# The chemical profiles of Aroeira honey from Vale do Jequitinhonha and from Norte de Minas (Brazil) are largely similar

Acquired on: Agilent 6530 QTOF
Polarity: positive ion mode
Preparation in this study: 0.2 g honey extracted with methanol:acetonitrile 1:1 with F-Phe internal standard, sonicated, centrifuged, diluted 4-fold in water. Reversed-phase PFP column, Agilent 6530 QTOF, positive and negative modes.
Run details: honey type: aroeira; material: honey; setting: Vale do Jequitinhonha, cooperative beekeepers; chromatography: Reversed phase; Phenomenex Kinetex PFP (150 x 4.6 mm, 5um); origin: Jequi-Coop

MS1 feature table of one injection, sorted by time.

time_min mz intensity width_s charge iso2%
9.13 135.078 8.6e2 2 - -
9.15 455.153 3.2e3 3 - -
9.15 309.123 1.5e3 4 - -
9.15 150.113 9.6e2 8 - -
9.15 379.152 1.7e3 5 - -
9.15 279.158 1.3e3 3 - -
9.15 126.964 1.1e3 6 - -
9.15 186.151 1.0e3 4 - -
9.16 223.095 1.5e3 7 - -
9.16 176.988 1.2e3 4 - -
9.16 175.089 8.8e2 18 - -
9.17 123.116 1.7e3 7 - -
9.17 414.270 1.5e3 22 - -
9.17 377.145 1.4e3 6 - -
9.17 138.965 1.1e3 53 - -
9.18 253.055 1.9e3 5 - -
9.18 111.011 1.2e3 8 - -
9.18 243.092 1.1e3 4 - -
9.18 335.098 1.0e3 6 - -
9.18 598.076 9.4e2 3 - -
9.18 357.209 8.8e2 5 - -
9.18 206.117 8.8e2 4 - -
9.19 255.091 3.4e3 4 - -
9.19 181.107 3.0e3 3 - -
9.19 143.002 2.3e3 5 - -
9.19 541.226 2.1e3 3 - -
9.19 261.036 2.1e3 5 - -
9.19 105.070 1.9e3 7 - -
9.19 172.102 1.6e3 3 - -
9.19 191.075 1.3e3 4 - -
9.19 509.172 1.3e3 3 - -
9.19 223.063 1.2e3 5 - -
9.19 105.046 1.2e3 4 - -
9.19 581.263 1.1e3 2 - -
9.19 141.036 9.9e2 5 - -
9.19 146.097 9.4e2 10 - -
9.19 194.156 9.1e2 6 - -
9.19 240.118 9.0e2 5 - -
9.20 271.064 3.3e3 4 - -
9.20 387.169 3.3e3 4 1 -
9.20 249.092 3.0e3 4 - -
9.20 279.047 2.9e3 3 - -
9.20 109.101 2.7e3 6 - -
9.20 321.033 2.4e3 3 - -
9.20 383.297 2.3e3 4 1 -
9.20 239.113 2.1e3 4 - -
9.20 455.211 2.0e3 3 - -
9.20 478.233 1.9e3 3 - -
9.20 243.024 1.8e3 4 - -
9.20 469.186 1.8e3 5 - -
9.20 111.082 1.7e3 6 - -
9.20 439.233 1.5e3 3 - -
9.20 323.106 1.4e3 5 - -
9.20 237.081 1.4e3 4 - -
9.20 563.110 1.3e3 2 - -
9.20 119.086 1.2e3 6 - -
9.20 431.204 1.2e3 3 - -
9.20 281.047 1.1e3 5 - -
9.20 250.095 1.0e3 4 - -
9.20 541.111 1.0e3 2 - -
9.20 277.097 1.0e3 5 - -
9.20 290.091 9.8e2 4 - -
9.20 399.258 9.7e2 4 - -
9.20 193.109 9.5e2 3 - -
9.20 597.292 9.5e2 3 - -
9.20 231.083 9.0e2 4 - -
9.20 533.266 8.9e2 3 - -
9.20 371.188 2.2e3 4 - -
9.20 321.029 2.2e3 5 - -
9.20 199.118 2.0e3 3 - -
9.20 221.103 1.5e3 4 - -
9.20 329.169 1.3e3 13 - -
9.20 543.221 9.0e2 2 - -
9.20 122.967 8.8e2 30 - -
9.21 314.131 1.2e3 4 - -
9.21 248.096 9.7e2 3 - -
9.21 216.124 8.8e2 6 - -
9.22 315.154 1.7e3 13 - -
9.22 259.118 1.6e3 8 - -
9.22 289.124 1.6e3 3 - -
9.22 142.947 9.2e2 7 - -
9.23 353.303 1.1e3 23 - -
9.23 121.100 1.1e3 10 - -
9.23 158.061 1.1e3 3 - -
9.23 233.134 1.0e3 11 - -
9.23 243.942 8.7e2 8 - -
9.24 164.036 9.1e2 5 - -
9.25 147.056 3.0e3 4 - -
9.25 258.113 3.0e3 3 - -
9.25 167.108 1.4e3 4 - -
9.26 265.022 1.1e3 5 - -
9.26 303.137 1.9e3 10 - -
9.26 150.114 1.2e3 5 - -
9.26 141.038 1.2e3 14 - -
9.26 359.157 8.7e2 4 - -
9.27 319.174 2.6e3 5 - -
9.27 285.125 1.1e3 8 - -
9.27 204.981 9.8e2 5 - -
9.27 351.139 9.7e2 3 - -
9.27 243.940 9.5e2 6 - -
9.28 144.066 3.5e3 4 - -
9.28 110.071 1.7e3 14 - -
9.28 193.141 1.0e3 6 - -
9.28 149.099 9.4e2 6 - -
9.29 289.162 2.7e3 7 - -
9.29 271.088 1.8e3 4 - -
9.29 411.162 1.1e3 7 - -
9.29 348.128 9.3e2 6 - -
9.30 441.802 1.7e3 55 - -
9.30 399.128 1.6e3 13 - -
9.30 169.077 1.2e3 7 - -
9.30 104.107 9.3e2 2 - -
9.30 446.798 8.6e2 9 - -
9.31 215.083 1.9e3 6 - -
9.31 109.069 1.1e3 8 - -
9.31 284.114 1.0e3 6 - -
9.31 188.070 9.2e2 10 - -
9.31 244.942 2.0e3 57 - -
9.31 329.173 1.5e3 18 - -
9.31 257.099 1.2e3 3 - -
9.32 382.147 1.3e3 15 - -
9.32 261.127 1.2e3 6 - -
9.32 127.072 1.0e3 6 - -
9.32 477.822 8.8e2 22 - -
9.32 178.085 8.7e2 5 - -
9.33 349.099 1.4e3 38 - -
9.33 351.097 1.2e3 10 - -
9.33 128.144 1.1e3 9 - -
9.33 363.111 1.0e3 4 - -
9.33 273.182 9.8e2 6 - -
9.33 115.958 8.8e2 4 - -
9.34 414.268 1.6e3 11 - -
9.35 259.114 1.0e3 8 - -
9.35 317.113 9.3e2 11 - -
9.35 158.099 9.3e2 6 - -
9.35 167.035 9.1e2 15 - -
9.36 265.002 3.1e3 4 - -
9.36 279.157 1.2e3 10 - -
9.36 257.132 1.2e3 9 - -
9.36 365.106 1.2e3 6 - -
9.37 286.202 2.8e3 5 - -
9.37 249.024 2.0e3 6 - -
9.37 275.996 1.3e3 4 - -
9.37 309.126 1.3e3 10 - -
9.37 153.028 1.3e3 6 - -
9.37 111.045 1.2e3 6 - -
9.37 303.102 1.2e3 3 - -
9.37 136.113 1.2e3 15 - -
9.37 307.149 9.7e2 10 - -
9.37 120.046 9.2e2 8 - -
9.37 371.165 8.6e2 5 - -
9.37 216.125 1.3e3 4 - -
9.37 244.046 1.3e3 4 - -
9.37 351.132 1.0e3 7 - -
9.37 276.956 1.0e3 4 - -
9.37 421.020 9.8e2 4 - -
9.38 107.050 3.2e3 5 - -
9.38 191.002 2.7e3 5 - -
9.38 379.102 1.8e3 4 - -
9.38 399.042 1.5e3 3 - -
9.38 147.984 1.4e3 6 - -
9.38 111.091 1.2e3 13 - -
9.38 450.231 1.2e3 3 - -
9.38 172.061 1.1e3 4 - -
9.38 463.169 1.0e3 10 - -
9.38 109.030 1.0e3 9 - -
9.38 311.138 9.3e2 8 - -
9.38 163.977 8.8e2 5 - -
9.38 360.132 8.7e2 6 - -
9.39 229.099 1.7e3 7 - -
9.39 251.017 1.5e3 5 - -
9.39 204.012 1.5e3 6 - -
9.39 123.043 8.8e2 6 - -
9.40 305.155 1.5e3 3 - -
9.40 316.977 1.0e3 6 - -
9.40 122.058 9.9e2 4 - -
9.40 153.136 8.8e2 8 - -
9.40 195.979 8.8e2 3 - -
9.41 371.227 2.8e3 5 - -
9.41 373.184 2.1e3 6 - -
9.41 388.255 1.8e3 3 - -
9.42 139.076 1.6e3 16 - -
9.42 124.038 1.2e3 9 - -
9.43 183.091 1.6e3 5 - -
9.43 112.954 1.2e3 6 - -
9.43 166.959 1.2e3 18 - -
9.43 207.031 1.1e3 5 - -
9.43 274.126 9.9e2 5 - -
9.43 261.047 9.0e2 4 - -
9.43 158.096 8.9e2 5 - -
9.44 335.104 1.1e3 16 - -
9.45 123.099 2.4e3 14 - -
9.45 261.130 1.8e3 14 - -
9.46 176.071 1.3e3 6 - -
9.46 257.135 1.2e3 3 - -
9.46 216.128 1.1e3 8 - -
9.46 167.069 1.1e3 11 - -
9.47 185.108 3.0e3 5 1 -
9.47 161.061 1.3e3 29 - -
9.47 245.133 1.2e3 11 - -
9.47 270.206 9.5e2 4 - -
9.47 193.931 9.2e2 7 - -
9.47 163.039 9.8e2 7 - -
9.47 121.102 9.3e2 5 - -
9.48 279.161 1.4e3 28 - -
9.48 234.147 8.9e2 13 - -
9.49 273.187 1.3e3 9 - -
9.49 134.944 8.7e2 5 - -
9.50 407.188 2.6e3 5 1 -
9.50 141.959 1.7e3 5 - -
9.50 267.123 1.2e3 4 - -
9.50 149.096 9.3e2 6 - -
9.50 102.946 9.1e2 7 - -
9.51 445.799 1.7e3 8 - -
9.51 152.981 1.1e3 30 - -
9.51 315.160 1.0e3 2 - -
9.52 284.111 1.5e3 20 - -
9.52 309.124 1.2e3 6 - -
9.52 373.157 9.2e2 3 - -
9.52 429.243 8.7e2 12 - -
9.53 188.071 2.6e3 4 - -
9.53 148.040 1.2e3 6 - -
9.53 105.037 9.6e2 7 - -
9.53 122.056 9.1e2 4 - -
9.53 203.080 1.3e3 5 - -
9.53 476.181 8.8e2 5 - -
9.54 241.944 2.8e3 53 - -
9.54 274.119 2.3e3 2 - -
9.54 337.091 1.7e3 7 - -
9.54 315.155 1.4e3 7 - -
9.54 334.151 9.9e2 4 - -
9.55 347.129 2.5e3 3 - -
9.55 257.131 1.1e3 3 - -
9.55 194.117 1.1e3 22 - -
9.55 335.096 1.1e3 8 - -
9.55 243.116 9.9e2 4 - -
9.55 207.031 9.5e2 2 - -
9.55 233.132 9.1e2 7 - -
9.56 223.065 1.1e3 14 - -
9.56 365.109 9.7e2 6 - -
9.57 120.045 1.6e3 7 - -
9.57 172.039 1.2e3 6 - -
9.57 158.155 1.1e3 8 - -
9.57 132.102 1.1e3 9 - -
9.57 151.076 1.0e3 8 - -
9.58 136.076 2.4e3 6 - -
9.58 116.050 1.3e3 5 - -
9.58 162.056 1.2e3 4 - -
9.58 138.066 1.8e3 5 - -
9.58 265.133 1.7e3 2 - -
9.58 371.168 1.4e3 4 - -
9.58 132.080 1.3e3 4 - -
9.58 441.804 1.3e3 10 - -
9.58 209.079 1.2e3 9 - -
9.58 133.063 1.1e3 5 - -
9.58 421.167 9.3e2 6 - -
9.58 120.908 8.6e2 23 - -
9.59 309.123 2.8e3 3 - -
9.59 445.795 1.9e3 16 - -
9.59 216.125 9.1e2 5 - -
9.60 161.063 1.5e3 8 - -
9.60 152.903 1.1e3 9 - -
9.60 150.115 1.0e3 17 - -
9.60 131.162 9.9e2 5 - -
9.60 118.066 9.6e2 5 - -
9.60 446.798 9.2e2 11 - -
9.60 159.091 9.1e2 7 - -
9.61 360.139 1.7e3 6 - -
9.61 394.140 1.6e3 5 - -
9.61 329.172 1.3e3 13 - -
9.61 427.186 1.2e3 4 - -
9.62 319.173 3.1e3 4 - -
9.62 360.135 1.8e3 4 - -
9.62 158.097 1.4e3 11 - -
9.62 128.050 1.2e3 4 - -
9.62 331.128 1.0e3 11 - -
9.62 216.981 9.8e2 9 - -
9.62 258.117 9.0e2 4 - -
9.63 173.108 2.5e3 4 - -
9.63 260.092 1.1e3 5 - -
9.63 105.071 1.1e3 11 - -
9.63 285.120 1.1e3 7 - -
9.63 353.300 9.0e2 5 - -
9.64 333.149 2.5e3 24 - -
9.64 214.181 1.3e3 5 - -
9.65 123.081 2.0e3 12 - -
9.65 276.179 1.4e3 2 - -
9.66 166.088 1.3e3 5 - -
9.67 334.223 3.3e3 4 - -
9.67 120.081 2.4e3 5 - -
9.67 145.051 1.0e3 4 - -
9.67 382.150 1.0e3 20 - -
9.68 145.178 3.2e3 11 - -
9.68 399.126 1.5e3 13 - -
9.68 166.085 1.2e3 4 - -
9.68 267.115 1.1e3 8 - -
9.68 105.036 1.0e3 5 - -
9.68 110.067 9.1e2 4 - -
9.69 109.073 1.4e3 19 - -
9.69 200.091 1.1e3 4 - -
9.69 138.964 8.9e2 9 - -
9.69 181.078 2.3e3 4 - -
9.69 149.059 1.7e3 7 - -
9.69 121.087 1.0e3 7 - -
9.69 105.032 9.4e2 7 - -
9.70 195.065 1.5e3 5 - -
9.70 126.968 1.2e3 20 - -
9.70 245.135 1.0e3 9 - -
9.71 350.255 1.3e3 3 - -
9.71 367.129 9.9e2 8 - -
9.71 263.117 8.8e2 5 - -
9.72 303.140 2.0e3 7 - -
9.72 110.071 1.2e3 28 - -
9.72 353.302 1.0e3 10 - -
9.72 167.068 1.0e3 11 - -
9.72 388.130 9.1e2 12 - -
9.72 132.080 8.6e2 5 - -
9.73 209.115 1.8e3 8 - -
9.73 273.098 1.1e3 11 - -
9.73 134.940 1.1e3 11 - -
9.73 144.205 1.0e3 5 - -
9.74 123.043 2.0e3 5 - -
9.74 116.931 1.4e3 50 - -
9.74 349.180 1.2e3 12 - -
9.74 367.070 1.1e3 7 - -
9.74 261.045 8.9e2 4 - -
9.74 271.086 1.2e3 5 - -
9.74 121.100 1.1e3 6 - -
9.74 127.073 1.1e3 11 - -
9.75 134.893 1.2e3 15 - -
9.75 139.075 1.1e3 10 - -
9.75 284.114 1.1e3 2 - -
9.76 513.160 3.0e3 4 1 -
9.76 161.060 1.4e3 7 - -
9.76 171.054 9.5e2 5 - -
9.77 128.108 1.1e3 13 - -
9.78 391.285 1.8e3 41 - -
9.78 234.148 1.2e3 7 - -
9.78 273.178 1.0e3 7 - -
9.78 207.031 1.0e3 6 - -
9.78 166.960 9.9e2 2 - -
9.78 307.145 9.3e2 4 - -
9.79 216.978 1.0e3 20 - -
9.79 267.119 9.9e2 4 - -
9.79 140.957 9.2e2 3 - -
9.79 249.108 8.8e2 3 - -
9.80 432.281 2.6e3 4 - -
9.80 297.241 2.0e3 47 - -
9.80 253.105 1.8e3 5 - -
9.80 367.075 1.3e3 7 - -
9.80 217.107 1.2e3 9 - -
9.80 311.112 1.1e3 5 - -
9.80 170.997 1.0e3 25 - -
9.80 123.116 1.0e3 18 - -
9.80 194.119 9.1e2 6 - -
9.80 243.114 1.9e3 4 - -
9.80 160.075 8.7e2 7 - -
9.81 309.160 3.0e3 4 - -
9.81 415.253 2.0e3 5 1 -
9.81 329.173 1.7e3 16 - -
9.81 136.112 1.3e3 19 - -
9.81 128.143 1.2e3 4 - -
9.81 225.109 9.9e2 4 - -
9.81 243.940 9.8e2 28 - -
9.82 279.160 1.5e3 8 - -
9.82 127.040 1.1e3 8 - -
9.82 135.081 1.0e3 5 - -
9.82 111.090 8.9e2 3 - -
9.83 382.147 1.5e3 15 - -
9.83 305.157 1.2e3 26 - -
9.84 324.135 3.0e3 4 1 -
9.84 179.071 1.2e3 6 - -
9.84 201.126 1.1e3 6 - -
9.85 267.063 1.8e3 19 - -
9.85 128.071 1.2e3 6 - -
9.85 439.187 1.0e3 5 - -
9.85 273.183 8.8e2 5 - -
9.86 458.198 2.7e3 6 1 -
9.86 289.124 1.1e3 6 - -
9.86 162.113 8.9e2 12 - -
9.87 273.126 2.0e3 6 - -
9.87 161.069 1.3e3 3 - -
9.87 105.071 1.2e3 6 - -
9.88 451.217 1.9e3 3 - -
9.88 144.102 8.8e2 3 - -
9.89 361.118 1.2e3 5 - -
9.89 273.094 1.1e3 12 - -
9.89 152.982 1.0e3 24 - -
9.89 441.799 9.1e2 4 - -
9.89 119.086 8.8e2 18 - -
9.90 513.158 1.9e3 4 - -
9.90 265.025 1.2e3 20 - -
9.90 184.111 9.6e2 14 - -
9.91 284.111 1.6e3 10 - -
9.91 355.196 1.2e3 5 - -
9.91 372.225 1.1e3 2 - -
9.91 167.106 1.1e3 5 - -
9.91 163.117 9.5e2 4 - -
9.91 125.060 9.2e2 25 - -
9.91 183.102 1.1e3 3 - -
